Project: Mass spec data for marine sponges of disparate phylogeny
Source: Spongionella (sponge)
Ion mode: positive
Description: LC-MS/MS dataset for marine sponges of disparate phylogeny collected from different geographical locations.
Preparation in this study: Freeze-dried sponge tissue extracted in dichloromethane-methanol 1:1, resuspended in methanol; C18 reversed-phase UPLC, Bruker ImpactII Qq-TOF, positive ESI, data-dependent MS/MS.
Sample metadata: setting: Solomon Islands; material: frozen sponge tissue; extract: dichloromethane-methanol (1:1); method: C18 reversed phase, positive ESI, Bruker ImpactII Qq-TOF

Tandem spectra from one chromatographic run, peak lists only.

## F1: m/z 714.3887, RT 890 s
181.0259 359
184.0729 333
313.1198 368
369.1824 999
370.1850 187
557.2070 266
613.2689 329
669.3327 504
670.3356 188
714.3896 943

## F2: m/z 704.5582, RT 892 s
86.0966 46
184.0731 999
185.0762 54
704.5599 217

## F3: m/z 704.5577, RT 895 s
86.0963 38
124.9986 40
184.0731 999
185.0761 56
704.5587 237

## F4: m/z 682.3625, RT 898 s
337.0244 42
393.0866 102
525.1805 85
526.1845 24
581.2443 209
582.2469 73
637.3059 190
638.3097 65
682.3633 999

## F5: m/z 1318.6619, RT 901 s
637.3063 109
638.3106 33
682.3637 999
683.3669 372
684.3707 81
1318.6643 43

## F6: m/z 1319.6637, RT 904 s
637.3062 178
638.3087 70
682.3632 999
683.3668 381
684.3699 77

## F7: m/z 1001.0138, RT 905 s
637.3060 200
638.3085 53
682.3629 999
683.3667 386
684.3705 79

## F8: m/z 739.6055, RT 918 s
184.0728 514
381.2971 999
382.3008 191
383.3033 34

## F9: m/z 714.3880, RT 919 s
181.0261 61
184.0728 999
185.0760 54
313.1192 70
369.1825 150
557.2061 51
613.2687 78
669.3303 119
670.3367 42
714.3887 141

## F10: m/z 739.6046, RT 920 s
86.0967 37
184.0732 791
381.2974 999
382.3010 200

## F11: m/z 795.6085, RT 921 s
86.0964 27
124.9996 35
184.0730 999
185.0762 52
381.2977 438
382.3004 92
435.2874 29
437.3027 46
795.6084 86

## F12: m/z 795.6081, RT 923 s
86.0964 24
124.9999 33
184.0731 999
185.0766 55
381.2974 399
382.3007 90
435.2870 26
437.3028 36
795.6095 82

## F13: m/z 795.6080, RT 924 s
86.0965 25
124.9997 40
184.0732 999
185.0765 56
381.2978 387
382.3012 83
435.2874 32
437.3027 40
795.6093 84

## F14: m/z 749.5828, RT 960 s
125.0002 45
184.0730 999
185.0766 96
391.2747 86
746.6032 60
747.6028 49
749.5830 259

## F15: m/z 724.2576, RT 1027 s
102.1279 99
184.0729 999
185.0758 234
186.0771 146
683.2328 357
684.2375 127
685.2313 187
720.5814 215
721.5829 72
724.2581 98

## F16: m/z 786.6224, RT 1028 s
104.1067 218
125.0002 32
132.1015 51
184.0725 999
185.0753 42
786.6248 167

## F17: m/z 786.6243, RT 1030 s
104.1070 163
132.1021 46
184.0728 999
185.0768 46
786.6243 173

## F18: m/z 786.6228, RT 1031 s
86.0959 46
104.1068 165
132.1018 56
184.0731 999
185.0773 63
786.6252 174

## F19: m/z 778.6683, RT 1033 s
125.1318 82
184.0731 999
185.0761 94
255.2111 66
335.2606 68
353.2687 121
381.3510 129
382.3555 54
775.6437 58
778.6729 61

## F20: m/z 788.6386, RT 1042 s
86.0965 38
104.1068 164
124.9994 32
132.1021 46
184.0729 999
185.0768 42
395.3667 28
788.6400 169

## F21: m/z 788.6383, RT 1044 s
86.0959 32
104.1066 181
124.9988 32
132.1009 40
184.0728 999
185.0768 44
788.6398 162

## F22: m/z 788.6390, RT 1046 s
86.0959 27
104.1070 172
132.1016 34
184.0729 999
185.0758 50
351.2525 32
395.3658 27
788.6409 142

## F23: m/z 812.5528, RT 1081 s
86.0959 64
146.9818 113
184.0730 999
185.0771 54
810.6028 47
812.5590 106

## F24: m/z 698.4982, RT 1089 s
91.0543 30
111.0439 53
119.0855 999
120.0887 91
129.0550 72
135.0806 56
184.0733 105
653.4410 76
654.4448 32
698.5002 197

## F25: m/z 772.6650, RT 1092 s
86.0961 44
104.1064 143
124.9993 34
184.0728 999
185.0763 47
335.2560 35
353.2668 58
381.3517 70
770.6042 87
772.6659 147

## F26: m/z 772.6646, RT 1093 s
86.0956 42
104.1064 139
125.1316 37
132.1010 48
184.0724 999
185.0755 73
353.2675 64
381.3501 64
770.6047 80
772.6624 163

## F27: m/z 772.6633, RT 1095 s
104.1068 140
124.9997 35
125.1321 31
132.1023 50
184.0728 999
185.0764 60
353.2683 40
381.3516 69
770.6070 81
772.6661 153

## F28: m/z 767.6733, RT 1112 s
147.1167 48
161.1329 42
184.0730 999
185.0761 48
325.2371 44
335.2577 82
353.2691 71
369.3512 146
370.3554 41
397.3827 88

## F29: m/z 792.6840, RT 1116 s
83.0853 59
184.0728 999
185.0771 52
255.2100 34
335.2574 29
351.2530 49
353.2678 48
395.3672 100
396.3708 29
790.5740 151

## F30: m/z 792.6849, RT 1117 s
83.0854 101
124.9993 44
184.0729 999
185.0761 86
255.2101 48
335.2561 48
351.2528 87
353.2687 83
395.3674 135
790.5732 181

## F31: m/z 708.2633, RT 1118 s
299.0252 74
315.0566 75
651.2068 297
652.2100 95
653.2056 150
667.2377 999
668.2405 396
669.2337 502
670.2358 122
708.2635 841

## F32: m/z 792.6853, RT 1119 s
83.0855 120
124.9998 49
184.0729 999
185.0765 54
255.2103 51
335.2569 49
351.2529 77
353.2676 104
395.3664 155
790.5735 143

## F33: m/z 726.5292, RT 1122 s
91.0544 31
111.0437 56
119.0852 999
120.0888 101
129.0541 65
133.0643 24
135.0799 49
681.4725 87
682.4755 38
726.5299 272

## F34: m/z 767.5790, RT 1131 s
147.1164 26
184.0730 999
185.0762 51
317.2488 39
335.2579 57
353.2683 47
369.3515 144
370.3561 30
397.3822 59
767.5784 87

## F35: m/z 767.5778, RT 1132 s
161.1314 30
184.0729 999
185.0759 55
317.2476 31
335.2576 60
353.2698 40
369.3517 120
370.3557 41
397.3835 72
767.5787 91

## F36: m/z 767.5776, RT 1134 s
161.1321 36
184.0728 999
185.0760 60
317.2473 42
335.2581 59
353.2677 45
369.3515 132
370.3546 49
397.3824 70
767.5787 87

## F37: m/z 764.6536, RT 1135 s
124.9993 35
147.1159 38
184.0727 999
185.0763 48
335.2578 60
353.2676 98
367.3358 46
369.3520 144
370.3548 34
397.3828 53

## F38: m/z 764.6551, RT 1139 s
111.1168 33
147.1166 37
161.1326 46
184.0730 999
185.0763 44
335.2581 63
353.2682 93
367.3359 44
369.3512 125
397.3828 66

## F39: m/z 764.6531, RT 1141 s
125.0000 39
161.1316 47
184.0729 999
185.0759 52
335.2585 70
353.2679 82
367.3354 40
369.3507 144
370.3545 45
397.3839 70

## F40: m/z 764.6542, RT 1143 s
147.1170 52
161.1324 43
184.0730 999
185.0757 47
325.2377 44
335.2581 66
353.2679 107
367.3356 58
369.3521 140
397.3829 82

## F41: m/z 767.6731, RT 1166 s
147.1169 65
161.1312 57
184.0733 999
185.0761 59
325.2372 69
335.2579 113
353.2685 92
369.3513 245
370.3562 64
397.3829 85

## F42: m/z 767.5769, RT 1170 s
102.1278 64
184.0729 999
185.0760 70
335.2581 86
353.2690 75
367.3357 48
369.3511 228
370.3549 63
397.3830 75
767.5803 105

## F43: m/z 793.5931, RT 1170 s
74.0964 121
83.0857 32
184.0729 999
185.0771 45
257.2262 28
335.2576 31
351.2532 35
353.2676 52
395.3680 62
793.5945 73

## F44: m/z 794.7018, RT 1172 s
74.0961 152
83.0852 36
161.1316 38
184.0730 999
185.0762 65
257.2257 42
353.2677 61
395.3661 66
616.5649 44
792.5882 119

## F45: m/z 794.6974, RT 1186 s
74.0964 148
184.0731 999
185.0764 70
257.2254 38
351.2527 51
353.2671 50
395.3677 43
397.3826 86
616.5650 37
792.5896 169

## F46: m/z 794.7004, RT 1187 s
74.0966 163
86.0959 39
161.1321 47
184.0729 999
185.0763 52
351.2533 51
353.2676 42
397.3814 134
792.5900 138
792.6877 36

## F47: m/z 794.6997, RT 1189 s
74.0965 130
184.0729 999
185.0760 51
257.2261 44
351.2530 65
353.2691 48
395.3661 47
397.3825 111
398.3859 39
792.5901 137

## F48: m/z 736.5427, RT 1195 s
72.0807 72
74.0964 999
75.0995 38
184.0728 226
736.5423 192

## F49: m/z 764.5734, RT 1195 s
86.0965 36
100.1116 35
102.1276 951
103.1310 86
124.9992 37
184.0732 999
185.0764 57
335.2570 37
353.2693 70
369.3522 135

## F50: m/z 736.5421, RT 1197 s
72.0807 66
74.0964 999
75.0993 46
184.0730 103
736.5429 266

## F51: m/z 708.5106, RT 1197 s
439.2025 215
495.2659 999
496.2692 383
551.3285 609
552.3312 196
607.3908 194
663.4534 684
664.4567 284
665.4604 79
708.5114 892

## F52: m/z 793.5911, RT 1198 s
74.0962 77
184.0730 999
185.0759 53
333.2416 26
351.2534 30
397.3829 137
398.3857 44
790.5751 26
793.5949 93

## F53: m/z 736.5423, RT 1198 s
72.0807 68
74.0964 999
75.0995 40
184.0732 87
736.5424 284

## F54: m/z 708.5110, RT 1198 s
439.2022 210
495.2662 999
496.2696 370
551.3286 507
552.3315 178
607.3918 137
608.3956 62
663.4542 615
664.4575 275
708.5114 865

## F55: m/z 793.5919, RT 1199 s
74.0964 58
161.1313 29
184.0731 999
185.0773 63
333.2415 28
351.2510 37
397.3823 128
398.3856 49
790.5748 29
793.5930 79

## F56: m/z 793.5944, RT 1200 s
74.0965 71
147.1167 24
184.0731 999
185.0757 67
333.2417 29
335.2576 27
351.2518 25
397.3827 149
398.3868 42
793.5931 73

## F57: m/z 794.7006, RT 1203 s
74.0961 98
147.1166 41
161.1318 42
184.0728 999
185.0757 79
351.2527 78
395.3672 41
397.3828 166
398.3850 48
792.5903 182

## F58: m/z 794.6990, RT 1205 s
74.0964 64
124.9998 38
184.0732 999
185.0763 60
333.2431 37
351.2542 59
353.2679 41
397.3832 139
398.3857 40
792.5911 148

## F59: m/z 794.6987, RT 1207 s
74.0962 43
86.0967 31
161.1317 33
184.0731 999
185.0763 44
351.2526 46
353.2682 41
397.3816 134
398.3860 35
792.5903 141

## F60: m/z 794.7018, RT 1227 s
74.0965 35
125.0003 44
161.1327 39
184.0733 999
185.0766 55
351.2533 49
397.3835 161
398.3868 52
792.5912 163
792.6848 33

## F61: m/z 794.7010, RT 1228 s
74.0968 35
86.0962 32
161.1320 38
184.0732 999
185.0762 45
351.2524 53
353.2692 44
397.3831 182
398.3868 51
792.5904 145

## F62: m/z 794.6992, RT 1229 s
74.0965 40
124.9999 43
161.1324 42
184.0734 999
185.0761 59
351.2529 58
353.2670 41
397.3828 166
398.3859 49
792.5918 140

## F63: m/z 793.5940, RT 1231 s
74.0961 32
161.1329 22
184.0732 999
185.0765 59
333.2438 25
335.2581 26
351.2524 36
397.3828 170
398.3861 58
793.5927 55

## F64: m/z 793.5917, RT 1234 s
74.0968 35
184.0731 999
185.0763 61
315.2315 31
333.2422 28
335.2583 36
351.2527 37
397.3834 167
398.3859 47
793.5925 83

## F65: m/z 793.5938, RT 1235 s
124.9997 41
147.1174 36
161.1323 37
184.0731 999
185.0762 63
351.2536 53
353.2693 36
397.3828 134
398.3875 46
793.5928 69

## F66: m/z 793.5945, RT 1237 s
147.1169 24
184.0734 999
185.0766 63
315.2310 25
333.2434 27
335.2583 35
351.2516 29
397.3826 171
398.3865 51
793.5941 79

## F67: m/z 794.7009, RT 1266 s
74.0965 53
147.1170 40
161.1326 43
184.0733 999
185.0762 55
351.2528 51
353.2676 65
397.3832 175
398.3867 56
792.5910 132

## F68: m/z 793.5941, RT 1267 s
124.9993 34
147.1167 35
184.0731 999
185.0757 58
335.2579 35
351.2531 54
353.2689 49
397.3833 149
398.3864 46
793.5927 77

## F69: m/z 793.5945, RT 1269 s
74.0967 36
147.1173 35
184.0731 999
185.0770 50
333.2432 31
335.2593 38
351.2538 35
397.3826 189
398.3871 73
793.5941 82

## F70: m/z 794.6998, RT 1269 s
74.0966 43
147.1169 55
184.0734 999
185.0763 63
351.2531 62
353.2686 58
397.3822 205
398.3860 53
792.5912 170
794.7007 48

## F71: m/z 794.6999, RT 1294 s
83.0858 41
124.9992 38
184.0733 999
185.0766 57
335.2587 41
353.2686 77
395.3670 41
397.3834 100
398.3866 40
792.5906 160

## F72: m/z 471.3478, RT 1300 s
97.0758 43
107.0600 32
108.0681 68
110.0836 105
163.1211 33
203.1541 63
243.1842 53
323.2477 104
324.2518 34
471.3478 999

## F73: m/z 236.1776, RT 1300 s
81.0575 49
82.0527 64
95.0606 45
107.0602 129
108.0681 304
109.0749 36
110.0840 80
236.1773 999

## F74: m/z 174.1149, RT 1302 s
82.0526 24
107.0605 29
108.0680 35
131.0604 96
132.0681 519
133.0719 42
145.0759 344
146.0802 41
159.0914 59
174.1148 999

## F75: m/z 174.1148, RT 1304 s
104.0495 21
108.0684 22
118.0524 21
131.0604 104
132.0682 447
133.0728 40
145.0761 336
146.0808 41
159.0918 51
174.1149 999

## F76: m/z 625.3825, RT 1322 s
126.0551 46
138.0545 49
204.0870 57
540.0061 58
622.0291 999
623.0317 244
625.3834 112

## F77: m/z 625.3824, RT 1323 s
138.0544 60
204.0874 49
540.0065 77
622.0293 999
623.0328 228
625.3834 109

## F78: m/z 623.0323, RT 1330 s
108.0682 171
393.9705 326
413.9789 153
415.9723 138
455.9892 236
475.9949 248
477.9903 418
540.0062 831
558.0170 292
623.0335 999

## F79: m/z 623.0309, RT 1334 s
331.9535 186
393.9709 401
413.9771 194
415.9731 197
455.9875 218
475.9930 332
477.9908 374
540.0060 854
558.0181 275
623.0327 999

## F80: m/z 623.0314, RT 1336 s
331.9547 162
393.9706 330
413.9785 157
415.9716 157
455.9886 250
475.9944 279
477.9903 390
540.0063 845
558.0184 238
623.0330 999

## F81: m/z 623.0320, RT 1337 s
331.9529 219
393.9712 297
413.9785 144
415.9725 149
455.9877 297
475.9947 240
477.9896 422
540.0066 832
558.0162 324
623.0317 999

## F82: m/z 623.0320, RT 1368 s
331.9533 246
393.9704 326
413.9783 131
415.9723 205
455.9883 272
475.9946 313
477.9889 414
540.0060 808
558.0174 334
623.0326 999

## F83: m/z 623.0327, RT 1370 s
331.9537 175
393.9716 322
413.9763 200
415.9736 204
455.9887 266
475.9941 303
477.9897 374
540.0073 747
558.0175 277
623.0325 999

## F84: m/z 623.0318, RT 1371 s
331.9532 141
393.9702 270
413.9789 178
415.9718 163
455.9874 199
475.9945 255
477.9893 348
540.0064 730
558.0162 279
623.0318 999

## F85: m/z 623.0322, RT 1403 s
331.9542 194
393.9708 377
413.9774 223
415.9728 181
455.9872 277
475.9943 375
477.9894 424
540.0053 924
558.0176 355
623.0320 999

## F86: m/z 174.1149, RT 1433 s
71.9294 49
89.9402 71
90.9034 50
128.9507 72
130.9668 80
131.0605 91
131.9299 67
132.0683 425
145.0759 273
174.1151 999

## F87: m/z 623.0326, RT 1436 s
331.9534 197
393.9710 381
413.9771 236
415.9728 157
455.9883 287
475.9942 262
477.9903 426
540.0065 837
558.0173 350
623.0319 999

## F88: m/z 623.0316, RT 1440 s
331.9526 152
393.9709 284
413.9770 200
415.9727 179
455.9880 250
475.9938 241
477.9890 360
540.0062 821
558.0170 296
623.0320 999

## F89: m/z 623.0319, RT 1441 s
331.9540 166
393.9704 258
413.9761 190
415.9733 168
455.9886 231
475.9937 281
477.9896 373
540.0060 795
558.0162 350
623.0325 999

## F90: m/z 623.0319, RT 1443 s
331.9536 195
393.9712 284
413.9772 195
415.9726 151
455.9867 199
475.9942 280
477.9894 427
540.0065 761
558.0162 294
623.0322 999

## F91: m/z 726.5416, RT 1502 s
86.0966 63
146.9813 115
184.0733 999
196.0725 49
726.5425 180
